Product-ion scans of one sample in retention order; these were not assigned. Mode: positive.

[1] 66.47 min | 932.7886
# m/e	intensity
519.576	33
549.711	73
575.624	33
577.733	67
578.802	34
599.721	35
601.778	50
603.727	142
605.734	41
613.705	43
615.659	160
617.662	36
631.621	29
633.720	65
641.804	31
643.841	43
659.630	38
769.952	23
845.085	24
852.120	83
854.026	31
857.122	39
870.014	109
872.235	34
873.077	51
875.007	48
879.955	169
881.999	999
888.097	27
897.099	71
898.011	615
899.066	74
901.099	25
914.217	153
915.079	365
915.986	118

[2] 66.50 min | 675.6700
# m/e	intensity
251.309	29
265.282	37
489.744	25
505.756	46
531.745	23
562.845	58
575.762	20
601.903	39
615.823	51
617.001	30
617.837	50
618.805	149
619.775	621
627.911	22
629.852	154
633.808	26
639.937	113
642.988	28
643.847	48
647.815	38
656.911	235
657.883	999
658.884	118

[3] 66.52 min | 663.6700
# m/e	intensity
551.487	139
607.585	999
644.935	199
645.917	343
646.911	91

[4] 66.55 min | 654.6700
# m/e	intensity
284.350	21
634.920	23
635.899	363
636.851	999
637.852	23

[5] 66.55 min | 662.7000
# m/e	intensity
604.899	66
605.818	48
606.796	157
627.019	70
630.859	44
643.913	158
644.902	999
645.930	150

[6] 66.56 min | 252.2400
# m/e	intensity
113.121	29
138.156	151
140.167	182
180.216	999
180.928	62
195.248	69

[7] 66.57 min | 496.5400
# m/e	intensity
187.199	193
201.213	220
215.238	268
216.238	66
436.681	106
440.492	236
478.689	999

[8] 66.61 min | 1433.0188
# m/e	intensity
523.721	81
548.699	74
623.718	69
634.775	73
643.603	85
719.013	80
792.697	104
804.674	71
806.769	76
814.713	74
825.676	83
827.718	88
833.121	66
835.030	68
848.523	76
858.797	91
872.693	135
875.280	69
886.794	66
1006.625	84
1067.121	67
1091.165	69
1099.054	162
1184.633	133
1187.429	72
1298.727	95
1331.228	79
1370.559	81
1373.635	106
1375.541	76
1377.026	98
1384.146	114
1405.279	999
1414.650	330
1415.745	272
1422.412	69

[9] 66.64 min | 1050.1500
# m/e	intensity
268.300	21
445.318	52
524.576	516
525.580	999
526.583	506

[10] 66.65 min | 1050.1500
# m/e	intensity
445.445	24
524.791	621
525.726	999
526.709	411

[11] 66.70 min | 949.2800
# m/e	intensity
475.757	77
540.656	86
550.800	162
551.952	310
577.674	493
587.893	112
589.755	104
615.720	163
647.981	95
695.961	83
700.639	110
705.885	87
757.841	77
768.068	87
798.491	91
802.987	72
808.095	92
818.174	135
850.136	80
851.099	99
860.298	137
868.139	100
882.304	100
889.121	142
890.103	126
891.111	270
891.898	105
893.144	115
903.188	81
913.973	504
915.181	147
917.343	109
931.081	999
932.032	698
933.134	102
935.186	83

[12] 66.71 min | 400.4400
# m/e	intensity
310.346	60
311.350	273
312.354	219
313.362	69
314.369	13
328.357	23
329.360	170
330.364	136
356.414	9
400.442	999

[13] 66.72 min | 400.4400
# m/e	intensity
186.165	270
231.263	279
331.303	999
338.709	357
343.946	191
354.659	446
358.314	279

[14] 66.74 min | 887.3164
# m/e	intensity
547.689	44
549.686	54
550.734	41
563.717	43
573.758	58
575.656	103
603.837	72
614.801	51
618.264	46
629.758	51
630.822	51
631.777	48
648.314	48
702.058	47
702.916	59
732.857	72
737.993	43
747.621	51
774.989	73
797.956	55
799.971	83
827.098	160
828.110	107
829.128	47
830.007	108
831.068	57
832.043	77
841.163	66
842.137	106
844.000	59
851.024	93
852.186	44
856.075	47
869.056	999
870.027	789
870.928	61

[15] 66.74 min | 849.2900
# m/e	intensity
106.908	51
148.161	48
149.045	717
150.043	127
151.042	153
167.055	322
168.053	79
184.073	178
185.075	68
221.084	999
222.084	407
223.081	326
225.043	884
226.043	399
227.038	288
239.095	605
240.095	347
241.091	240
274.970	243
281.050	202
282.051	140
283.049	90
295.102	224
296.103	182
297.098	125
299.061	367
300.062	229
301.057	132
355.070	91
356.071	61
357.071	62
358.065	58
371.117	70
573.019	51
575.503	152
677.193	47

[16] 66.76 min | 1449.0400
# m/e	intensity
573.843	131
575.848	105
576.798	173
599.819	194
601.809	158
602.849	106
720.718	90
758.972	137
822.630	167
827.762	139
828.818	92
832.780	117
845.363	180
846.088	92
847.064	116
847.841	439
848.785	244
849.867	123
850.819	247
853.751	224
854.741	508
855.884	453
856.858	173
871.817	364
872.769	543
873.768	999
874.820	573
875.773	336
876.755	447
881.737	300
882.779	178
899.794	289
900.854	259
902.628	184
1144.000	105
1430.751	321

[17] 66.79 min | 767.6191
# m/e	intensity
459.549	77
483.537	38
506.739	47
513.501	89
515.630	55
532.839	33
539.613	108
590.917	32
623.097	37
625.990	32
626.819	44
636.999	154
651.042	99
655.800	81
663.177	96
666.167	30
693.100	55
693.927	124
694.885	32
707.113	82
708.074	62
709.135	57
709.940	114
710.810	136
711.799	999
721.067	61
722.060	37
723.538	66
724.827	47
725.961	44
731.024	39
732.042	51
733.142	44
749.052	380
749.957	991
751.036	120

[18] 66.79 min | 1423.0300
# m/e	intensity
414.507	76
573.786	263
574.741	488
575.833	357
576.754	296
602.462	173
603.913	58
692.560	71
812.840	75
820.823	65
821.909	187
822.763	63
824.778	68
836.838	90
845.450	111
847.684	612
848.735	765
849.725	999
850.834	982
874.794	155
875.907	166
876.802	436
894.141	64
1084.744	77
1099.401	76
1139.603	58
1160.015	68
1324.576	63
1360.646	107
1362.538	97
1365.438	76
1376.581	58
1391.088	80
1393.327	281
1405.237	87
1406.426	88

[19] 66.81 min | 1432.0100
# m/e	intensity
603.944	196
679.917	160
703.883	177
722.857	193
792.674	178
822.115	192
829.993	172
839.621	187
840.905	161
844.302	222
847.883	176
855.976	320
857.676	231
871.600	263
883.584	190
967.804	172
1092.104	184
1124.085	199
1167.247	175
1172.310	472
1177.506	219
1178.325	193
1241.431	289
1247.532	162
1256.283	220
1275.225	457
1288.495	252
1319.513	460
1355.543	169
1357.030	270
1369.562	318
1372.487	243
1395.755	297
1414.052	999
1414.843	217
1423.253	214

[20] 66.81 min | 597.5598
# m/e	intensity
135.080	26
149.059	25
173.096	288
177.091	34
187.112	44
201.127	999
219.138	67
243.174	55
296.330	22
485.318	109
541.380	319
597.560	798

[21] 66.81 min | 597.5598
# m/e	intensity
145.039	48
173.172	196
219.278	73
243.251	89
533.854	36
541.613	999
542.607	172
561.910	35
562.832	29
578.861	215
579.791	294
580.770	68

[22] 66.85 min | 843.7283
# m/e	intensity
184.200	999
658.852	156
825.123	55
826.046	465

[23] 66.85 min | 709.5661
# m/e	intensity
127.075	32
482.455	24
541.380	22
542.383	24
597.443	263
598.446	247
653.505	836
654.509	999
709.568	64

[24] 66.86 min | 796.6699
# m/e	intensity
184.123	54
419.487	53
475.554	75
495.585	32
499.797	27
530.764	30
586.868	25
615.818	27
616.709	31
629.791	53
631.177	32
655.793	242
657.969	33
666.032	59
670.813	41
680.025	58
684.859	76
709.768	222
722.960	41
736.659	72
737.819	30
738.895	89
739.979	47
740.862	206
745.764	34
747.967	27
751.085	98
751.851	160
752.830	30
760.828	52
761.944	37
763.759	202
768.976	32
778.120	161
778.943	999
779.900	139

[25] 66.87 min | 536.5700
# m/e	intensity
200.248	83
280.986	159
492.773	32
500.684	37
503.190	207
517.756	109
518.998	999
519.722	84

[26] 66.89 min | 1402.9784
# m/e	intensity
505.806	361
644.833	228
658.677	277
687.930	341
713.827	284
758.655	293
774.780	305
778.016	385
791.829	493
801.764	399
818.077	686
825.819	689
826.809	443
843.103	255
861.917	579
872.410	260
885.027	321
921.742	303
926.106	315
968.120	387
992.519	327
1048.096	252
1064.999	251
1097.557	367
1108.263	391
1122.299	255
1157.208	331
1201.113	252
1291.462	344
1330.587	252
1344.540	999
1346.630	238
1350.323	359
1385.463	409
1386.535	737
1387.249	814

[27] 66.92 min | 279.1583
# m/e	intensity
149.069	180
205.062	999
207.222	32

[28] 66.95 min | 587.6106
# m/e	intensity
135.168	21
149.169	26
191.228	98
419.696	28
485.797	21
503.759	25
513.797	23
529.835	92
530.784	22
531.767	61
543.786	22
545.797	24
551.863	73
559.785	40
568.873	65
569.810	999
570.811	54

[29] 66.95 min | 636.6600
# m/e	intensity
296.364	82
314.385	65
324.395	36
351.427	33
369.437	23
576.792	42
578.825	30
580.734	106
590.816	34
600.865	30
601.859	54
604.933	22
606.885	38
608.943	29
617.950	101
618.834	999
619.793	121

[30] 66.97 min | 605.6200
# m/e	intensity
149.089	37
191.232	51
247.295	60
321.400	78
464.665	34
507.681	42
520.820	34
521.783	36
529.752	56
530.755	67
531.722	44
534.827	37
545.912	33
547.861	192
548.862	69
549.802	49
555.823	70
562.770	34
563.756	62
569.806	263
573.829	58
575.794	68
586.797	310
587.809	999
588.812	112

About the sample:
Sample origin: Homo sapiens
Mass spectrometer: LTQ Orbitrap Velos
Study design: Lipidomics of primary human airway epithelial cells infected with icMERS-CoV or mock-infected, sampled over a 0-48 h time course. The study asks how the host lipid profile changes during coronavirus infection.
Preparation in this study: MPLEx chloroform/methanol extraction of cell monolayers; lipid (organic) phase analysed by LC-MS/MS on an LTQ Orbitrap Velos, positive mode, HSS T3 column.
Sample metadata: material: primary human airway epithelial cells; treatment: mock infection; method: lipidomics LC-MS/MS positive mode, HSS T3 column, LTQ Orbitrap Velos; time: 24 h
Data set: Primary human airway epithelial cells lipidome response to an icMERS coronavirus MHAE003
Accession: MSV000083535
